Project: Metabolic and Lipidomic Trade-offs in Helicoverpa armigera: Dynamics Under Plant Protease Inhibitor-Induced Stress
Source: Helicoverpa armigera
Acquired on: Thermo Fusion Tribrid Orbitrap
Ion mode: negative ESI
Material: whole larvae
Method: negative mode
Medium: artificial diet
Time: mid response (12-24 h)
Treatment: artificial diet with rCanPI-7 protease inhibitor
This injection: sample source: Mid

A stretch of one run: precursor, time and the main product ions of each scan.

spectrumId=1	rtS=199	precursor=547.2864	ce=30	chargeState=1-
281.2488	397
282.2522	999
479.2985	122
$$$$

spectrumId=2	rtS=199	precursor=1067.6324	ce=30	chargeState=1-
281.2487	999
478.2944	495
$$$$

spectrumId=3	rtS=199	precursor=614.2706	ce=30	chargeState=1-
281.2488	999
478.2945	290
$$$$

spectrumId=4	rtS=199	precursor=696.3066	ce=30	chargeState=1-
75.0604	33
76.1090	30
146.9612	429
162.9301	35
174.9561	999
446.7182	35
548.5392	38
577.3931	38
629.3492	35
638.5900	43
677.7661	33
$$$$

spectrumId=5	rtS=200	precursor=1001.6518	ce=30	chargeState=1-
79.9315	32
120.1055	31
152.9956	41
281.0836	31
281.2488	999
282.2524	733
283.2552	260
354.6564	36
435.2529	38
478.2942	116
479.2973	127
480.3002	90
620.1797	34
$$$$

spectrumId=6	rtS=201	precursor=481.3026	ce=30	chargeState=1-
255.2327	47
256.2365	73
281.2488	251
282.2521	999
283.2551	539
284.2580	686
$$$$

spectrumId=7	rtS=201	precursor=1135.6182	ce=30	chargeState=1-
96.1256	66
98.9811	69
147.8353	79
166.8170	68
281.2487	999
311.1974	70
446.7678	90
478.2937	831
546.2823	101
660.1857	80
718.9739	74
729.9849	71
953.7998	75
1042.2881	92
$$$$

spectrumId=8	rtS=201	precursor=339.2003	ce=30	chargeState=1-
93.0676	33
98.8614	31
114.8624	30
175.9980	30
277.2530	35
279.7907	33
339.1997	999
$$$$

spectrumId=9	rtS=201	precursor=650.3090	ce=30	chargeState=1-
128.9595	510
148.8072	184
148.8157	330
148.8229	357
148.8309	812
148.8393	494
148.8468	368
148.8546	219
148.8696	148
226.2527	141
281.2485	999
304.8062	149
506.3264	149
563.5855	152
$$$$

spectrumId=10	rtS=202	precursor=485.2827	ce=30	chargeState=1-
173.4875	22
485.2830	999
$$$$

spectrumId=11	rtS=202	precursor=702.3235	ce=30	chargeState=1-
112.9855	999
281.2489	52
$$$$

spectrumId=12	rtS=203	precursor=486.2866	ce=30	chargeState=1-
102.0769	15
173.0989	14
287.9200	13
343.2365	12
365.9911	14
406.2368	12
439.2145	15
486.2862	999
$$$$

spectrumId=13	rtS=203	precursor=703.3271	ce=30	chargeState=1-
112.9855	999
113.9890	48
134.0744	48
151.0753	41
331.3187	51
396.1785	52
467.0789	58
666.9501	54
$$$$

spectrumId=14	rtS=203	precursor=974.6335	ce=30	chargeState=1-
93.9524	99
112.9854	144
120.1212	100
149.9414	118
193.9337	102
255.2336	473
256.2360	227
259.9195	101
281.2487	999
282.2521	659
449.8159	107
452.2780	206
478.2927	138
503.5783	128
$$$$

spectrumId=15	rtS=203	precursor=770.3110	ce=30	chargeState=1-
75.9901	47
112.9855	999
146.9294	43
180.1900	43
180.9729	141
312.3166	45
329.0978	55
400.3263	52
539.7377	43
592.3618	51
608.7634	52
$$$$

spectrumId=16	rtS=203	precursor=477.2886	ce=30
196.0378	66
279.2331	287
280.2365	999
409.3069	36
477.2815	36
$$$$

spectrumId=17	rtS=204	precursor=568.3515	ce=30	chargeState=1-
242.0801	32
281.2489	891
282.2522	945
283.2551	999
508.3316	210
$$$$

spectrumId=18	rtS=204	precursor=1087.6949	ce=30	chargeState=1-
281.2488	999
506.3255	436
$$$$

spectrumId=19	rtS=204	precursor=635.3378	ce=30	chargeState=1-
112.9855	999
113.9889	88
281.2489	31
282.2527	39
$$$$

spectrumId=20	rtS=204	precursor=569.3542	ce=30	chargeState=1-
281.2489	491
282.2521	999
283.2551	639
284.2579	565
507.3282	32
508.3332	33
509.3347	173
$$$$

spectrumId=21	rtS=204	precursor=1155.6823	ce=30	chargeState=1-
112.9855	999
218.7505	82
281.2488	312
506.3274	182
582.3500	80
715.2103	81
994.9641	100
1001.6334	98
$$$$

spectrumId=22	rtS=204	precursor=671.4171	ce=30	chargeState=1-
233.1544	118
257.1544	85
257.1702	31
277.1812	225
280.1388	35
403.9181	38
424.4503	35
437.2522	32
503.6790	38
653.4066	999
671.4146	133
$$$$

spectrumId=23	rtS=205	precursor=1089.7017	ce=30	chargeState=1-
281.2488	999
282.2522	651
283.2557	158
351.9610	85
374.8498	86
412.9161	113
442.7599	97
480.1785	109
506.3257	311
507.3294	456
508.3336	167
630.4681	89
679.8792	92
969.7055	113
$$$$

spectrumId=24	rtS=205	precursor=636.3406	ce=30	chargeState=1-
112.9856	999
113.9889	191
114.9898	116
119.1295	92
173.8137	101
281.2493	196
407.4165	173
532.3929	130
620.4206	104
628.4053	117
$$$$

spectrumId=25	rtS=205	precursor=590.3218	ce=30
98.0105	36
148.8078	46
148.8145	65
148.8213	86
148.8281	97
148.8362	159
148.8432	102
148.8505	78
148.8571	40
281.2488	999
305.2496	40
392.0876	34
431.2057	34
478.2948	110
$$$$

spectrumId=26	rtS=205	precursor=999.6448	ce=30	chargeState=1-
281.2488	999
478.2940	168
$$$$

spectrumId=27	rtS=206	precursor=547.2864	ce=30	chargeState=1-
281.2488	375
282.2523	999
479.2986	111
$$$$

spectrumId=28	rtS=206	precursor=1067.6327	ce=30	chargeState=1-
281.2489	999
478.2943	407
$$$$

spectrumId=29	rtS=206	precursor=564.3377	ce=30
224.0693	54
279.2331	999
504.3100	177
$$$$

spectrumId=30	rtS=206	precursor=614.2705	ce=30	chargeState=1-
214.0486	32
281.2488	999
478.2942	280
$$$$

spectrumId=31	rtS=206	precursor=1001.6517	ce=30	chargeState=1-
176.2294	59
245.8927	54
281.2487	999
282.2523	874
283.2544	327
409.7265	87
478.2940	116
479.2971	156
480.3019	71
484.2215	57
610.9644	60
699.8856	60
760.4875	61
860.0943	63
$$$$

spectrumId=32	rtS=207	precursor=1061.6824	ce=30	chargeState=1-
87.0910	91
92.9991	91
190.9545	97
255.2327	536
281.2486	999
319.9635	126
480.3111	430
506.3261	441
568.9056	106
646.2068	114
668.5129	107
1056.6964	123
$$$$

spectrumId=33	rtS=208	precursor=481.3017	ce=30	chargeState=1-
78.9587	42
132.9386	37
152.9959	56
216.0522	39
245.1538	37
255.2327	51
256.2368	48
281.2487	230
282.2521	999
283.2551	554
284.2578	718
308.7139	37
316.9612	37
424.3711	37
$$$$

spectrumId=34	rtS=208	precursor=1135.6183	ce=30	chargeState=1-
148.8228	217
148.8356	363
148.8476	181
148.8652	96
220.9713	85
281.2488	999
478.2950	764
963.5200	91
1063.5991	115
$$$$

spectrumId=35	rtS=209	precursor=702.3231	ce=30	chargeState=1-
112.9856	999
180.9731	35
281.2490	32
$$$$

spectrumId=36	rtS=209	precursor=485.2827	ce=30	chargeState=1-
485.2013	6
485.2831	999
485.3659	7
$$$$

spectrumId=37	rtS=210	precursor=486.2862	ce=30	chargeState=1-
173.4865	36
486.2863	999
$$$$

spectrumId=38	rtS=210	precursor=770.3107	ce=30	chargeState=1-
112.9856	999
128.8516	35
132.1475	34
143.1591	36
180.9732	54
281.2154	41
477.2508	33
574.8944	41
$$$$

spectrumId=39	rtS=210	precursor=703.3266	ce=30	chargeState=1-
93.8953	44
111.8997	46
112.9855	999
113.9886	72
134.8839	54
206.0031	52
263.8269	51
264.2206	52
289.3354	52
339.3589	58
418.9373	66
528.6256	54
642.9876	64
$$$$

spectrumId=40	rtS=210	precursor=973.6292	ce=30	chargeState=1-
148.8158	145
148.8252	239
148.8353	363
148.8459	173
148.8539	123
148.8644	79
148.9108	79
203.7910	83
255.2332	260
281.2487	999
367.7672	81
452.2773	125
478.2945	133
855.6850	77
$$$$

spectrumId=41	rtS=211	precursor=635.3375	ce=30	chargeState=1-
112.9856	999
113.9887	81
176.0286	32
282.2521	41
487.6871	40
592.0593	33
$$$$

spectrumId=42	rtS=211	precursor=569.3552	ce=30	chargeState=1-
75.9725	53
95.0086	47
190.0375	45
234.1002	40
234.1132	42
267.1285	47
281.2490	437
282.2523	999
283.2555	568
284.2579	608
380.1385	51
405.8027	51
509.3342	149
$$$$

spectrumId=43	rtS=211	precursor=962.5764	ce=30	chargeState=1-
281.2489	999
478.2944	103
$$$$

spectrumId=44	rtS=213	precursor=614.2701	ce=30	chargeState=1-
281.2489	999
410.3110	59
478.2943	289
$$$$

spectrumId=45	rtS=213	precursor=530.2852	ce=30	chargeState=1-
93.0820	291
156.1403	265
165.9683	305
224.1822	338
249.8056	267
255.2328	999
293.0506	303
308.8298	299
321.8991	296
376.1704	261
480.3075	432
$$$$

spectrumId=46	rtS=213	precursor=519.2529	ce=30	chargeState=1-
78.4804	78
101.2315	82
105.3326	82
139.8069	91
149.2723	84
150.0853	83
153.5828	81
164.6774	79
171.6545	84
173.4863	999
177.7549	83
383.2921	323
$$$$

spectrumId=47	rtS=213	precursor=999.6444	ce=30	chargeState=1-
281.2489	999
409.3075	40
478.2935	163
$$$$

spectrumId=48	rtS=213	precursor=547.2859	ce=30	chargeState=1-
281.2487	372
282.2522	999
479.2983	110
$$$$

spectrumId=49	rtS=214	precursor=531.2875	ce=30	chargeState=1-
75.9020	327
94.9625	353
116.8671	356
117.8886	394
242.8532	392
288.9082	405
348.1284	396
485.2832	999
$$$$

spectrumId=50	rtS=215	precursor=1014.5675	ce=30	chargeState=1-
164.0507	803
208.1051	999
231.1877	853
237.1936	785
421.4741	900
473.5567	820
523.3670	883
716.4745	798
776.7445	844
814.7705	937
$$$$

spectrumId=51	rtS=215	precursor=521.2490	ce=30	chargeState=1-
137.8396	419
152.9955	878
256.2357	820
298.0581	471
298.8774	610
409.3077	999
$$$$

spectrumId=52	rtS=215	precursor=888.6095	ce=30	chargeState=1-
196.0384	36
281.2488	999
478.2943	237
$$$$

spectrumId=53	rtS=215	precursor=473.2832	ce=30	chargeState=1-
80.0202	12
91.0434	15
258.1046	13
327.0734	13
328.7925	12
407.2382	14
473.2831	999
$$$$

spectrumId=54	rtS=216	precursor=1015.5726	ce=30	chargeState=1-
89.0411	577
129.8475	644
164.8282	687
191.9446	650
201.7914	626
407.9784	999
447.8862	702
742.1750	671
$$$$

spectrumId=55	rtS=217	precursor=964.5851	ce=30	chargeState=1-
75.9149	35
157.8858	35
194.9483	33
196.0382	79
281.2490	999
282.2522	818
283.2553	264
478.2947	131
479.2972	199
480.3004	131
635.1360	38
751.5847	37
801.2820	36
895.1647	45
$$$$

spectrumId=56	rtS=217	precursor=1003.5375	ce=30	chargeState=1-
76.7611	102
77.8454	111
117.1402	119
118.5175	117
162.4811	108
173.4840	999
173.4936	414
251.5793	117
264.5529	137
492.8288	122
562.5109	118
$$$$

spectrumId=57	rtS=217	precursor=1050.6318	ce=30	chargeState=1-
91.9764	30
200.0568	32
224.0695	69
281.2488	999
285.8541	32
328.7536	31
456.4659	31
501.1419	33
506.3250	591
522.3839	32
553.1492	35
579.6599	36
638.6516	33
$$$$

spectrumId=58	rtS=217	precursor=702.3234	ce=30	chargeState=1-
112.9856	999
117.8692	58
249.7798	58
279.8933	65
324.8109	74
334.6724	73
407.3940	72
444.3877	62
655.0068	68
$$$$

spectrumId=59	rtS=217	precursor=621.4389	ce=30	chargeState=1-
125.0969	298
169.1367	267
171.1016	303
192.0829	249
209.1184	433
253.7813	301
308.2002	316
331.2266	418
383.2783	281
408.5003	353
467.3942	277
485.3747	272
537.8051	260
621.4393	999
$$$$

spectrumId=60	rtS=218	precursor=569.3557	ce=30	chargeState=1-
79.9342	39
121.9972	45
148.0369	40
207.9176	44
224.0704	53
281.2488	458
282.2523	999
283.2552	609
284.2580	417
498.3836	45
508.3325	73
509.3341	339
517.7509	46
$$$$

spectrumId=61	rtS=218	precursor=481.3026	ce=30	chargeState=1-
78.9587	38
99.0082	47
125.0968	115
131.1138	39
152.9955	93
161.0597	40
171.0063	43
196.0373	71
281.2490	288
282.2523	999
283.2552	553
284.2580	694
300.2187	40
435.9150	41
$$$$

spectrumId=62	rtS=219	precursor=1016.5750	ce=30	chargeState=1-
83.8766	929
162.9200	888
289.7669	939
872.2469	980
967.6485	999
$$$$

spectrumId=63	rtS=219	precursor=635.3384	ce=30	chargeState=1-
93.9641	59
99.8910	60
112.9855	999
113.9889	82
176.1270	60
378.8583	59
380.3597	61
381.0039	69
392.7173	59
409.7808	81
445.1484	59
$$$$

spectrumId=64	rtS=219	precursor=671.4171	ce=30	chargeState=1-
83.0764	92
148.8132	115
148.8189	140
148.8246	190
148.8302	374
148.8372	218
148.8427	185
148.8486	192
148.8545	118
148.8604	95
277.1812	163
293.1767	142
345.8285	92
653.4059	999
$$$$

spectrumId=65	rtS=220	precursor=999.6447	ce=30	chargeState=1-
196.0380	52
281.2489	999
478.2947	353
$$$$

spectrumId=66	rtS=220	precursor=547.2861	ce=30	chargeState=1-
196.0380	54
281.2488	415
282.2522	999
428.9017	31
479.2973	284
$$$$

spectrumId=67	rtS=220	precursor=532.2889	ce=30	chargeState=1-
151.0625	816
193.8958	812
409.3039	723
409.3482	846
415.8866	850
422.0630	999
464.7149	784
$$$$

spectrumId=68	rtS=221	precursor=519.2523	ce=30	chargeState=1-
109.1403	877
127.0713	917
167.0661	819
194.1053	914
216.8919	756
265.0114	999
265.7393	902
302.9832	885
408.1333	846
428.3220	836
516.1649	864
$$$$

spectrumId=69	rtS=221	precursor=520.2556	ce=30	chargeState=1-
152.9957	999
218.8685	141
255.2326	251
281.2490	239
306.1672	134
387.8051	146
475.8655	143
$$$$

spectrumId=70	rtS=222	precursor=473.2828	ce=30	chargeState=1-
102.9374	16
133.8452	15
197.0946	15
473.2829	999
$$$$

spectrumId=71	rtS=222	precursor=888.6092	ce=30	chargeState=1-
129.9380	46
196.0379	78
281.2488	999
385.1699	49
392.9428	50
478.2943	333
496.5137	54
$$$$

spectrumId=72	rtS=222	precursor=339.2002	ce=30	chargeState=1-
127.1354	25
176.1020	24
183.0122	34
285.7485	30
295.2642	42
303.9669	28
321.2438	41
339.2001	999
$$$$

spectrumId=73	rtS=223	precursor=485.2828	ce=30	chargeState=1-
485.2015	6
485.2830	999
485.3469	5
485.3657	6
$$$$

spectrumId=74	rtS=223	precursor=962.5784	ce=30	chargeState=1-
196.0381	71
281.2488	999
478.2943	269
$$$$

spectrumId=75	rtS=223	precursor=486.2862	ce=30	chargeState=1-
331.9218	6
343.3311	6
459.2365	5
486.2864	999
$$$$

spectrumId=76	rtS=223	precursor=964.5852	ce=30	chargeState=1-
196.0379	98
276.8277	53
281.2487	999
282.2522	776
283.2561	265
475.6662	53
478.2940	228
479.2985	242
480.3007	146
590.3257	52
647.8966	54
761.1272	49
764.5680	50
768.3865	49
$$$$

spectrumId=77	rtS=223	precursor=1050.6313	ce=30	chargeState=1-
224.0699	60
264.2484	38
281.2487	999
301.0507	41
309.3174	38
352.2446	37
409.7955	49
409.8227	47
506.3255	707
557.4382	49
770.9616	42
$$$$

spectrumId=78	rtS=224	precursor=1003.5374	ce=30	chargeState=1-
127.8804	705
168.2041	796
202.1861	781
210.1224	746
267.0660	850
345.9550	833
534.0883	789
744.2852	848
744.8863	920
864.0391	852
879.4649	999
$$$$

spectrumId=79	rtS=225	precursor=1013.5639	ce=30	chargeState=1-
168.1814	964
205.1238	903
228.0497	878
293.2126	891
378.0044	935
407.9651	988
471.9783	866
526.4376	899
611.1895	946
707.9371	947
811.6844	999
869.5955	937
$$$$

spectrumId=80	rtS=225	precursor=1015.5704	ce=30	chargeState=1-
100.0749	852
150.9796	770
163.1351	851
224.8155	999
300.6741	788
361.0330	792
401.1302	787
461.7776	882
466.9878	814
647.0278	778
$$$$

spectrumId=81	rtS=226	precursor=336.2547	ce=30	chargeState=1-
128.8721	314
137.8430	304
163.8087	273
336.2551	999
$$$$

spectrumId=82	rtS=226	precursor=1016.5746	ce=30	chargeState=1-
124.8499	176
148.8143	201
148.8200	317
148.8259	283
148.8319	999
148.8386	392
148.8441	293
148.8500	289
189.1350	168
580.9020	180
689.4964	196
795.2025	179
998.2247	176
1010.0366	226
$$$$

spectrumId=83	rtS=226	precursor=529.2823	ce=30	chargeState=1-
129.8535	875
151.8818	781
269.2478	992
304.0961	999
342.6570	923
517.8254	901
$$$$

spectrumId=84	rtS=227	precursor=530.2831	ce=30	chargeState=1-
84.9030	830
119.0999	934
135.8763	999
196.1368	877
478.4184	906
$$$$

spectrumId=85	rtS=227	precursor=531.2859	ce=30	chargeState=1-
77.0486	447
89.0745	458
128.0443	520
179.1400	549
219.7451	523
277.1224	874
322.9137	509
477.3350	484
478.9734	519
485.2820	999
$$$$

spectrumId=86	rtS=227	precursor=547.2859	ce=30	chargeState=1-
196.0377	69
197.0410	32
214.0487	37
281.2488	361
282.2522	999
479.2974	224
$$$$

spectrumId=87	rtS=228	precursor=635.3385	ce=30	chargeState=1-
112.9855	999
282.2513	67
295.7313	60
310.0748	53
314.6878	53
390.9725	60
407.4165	60
485.0130	57
495.7074	51
$$$$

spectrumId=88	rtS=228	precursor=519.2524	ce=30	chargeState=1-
175.1377	757
229.2444	975
259.7121	709
280.2660	766
296.0121	878
365.9154	999
431.4898	841
469.7430	879
508.5266	819
$$$$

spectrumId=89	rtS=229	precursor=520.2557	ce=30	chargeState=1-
120.9635	203
152.9958	999
255.2331	879
257.7238	205
281.2483	286
452.2792	215
507.1635	206
$$$$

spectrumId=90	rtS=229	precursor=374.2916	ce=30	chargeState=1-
79.4799	160
86.1487	159
101.0078	142
113.7433	165
117.2071	161
119.4073	168
121.2153	142
161.1745	162
173.4884	999
178.6444	148
182.3588	205
237.4226	151
357.3907	215
$$$$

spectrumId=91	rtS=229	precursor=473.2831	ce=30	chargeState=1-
77.0069	19
148.8221	46
148.8344	108
187.1595	18
314.0460	20
430.3468	20
473.2832	999
$$$$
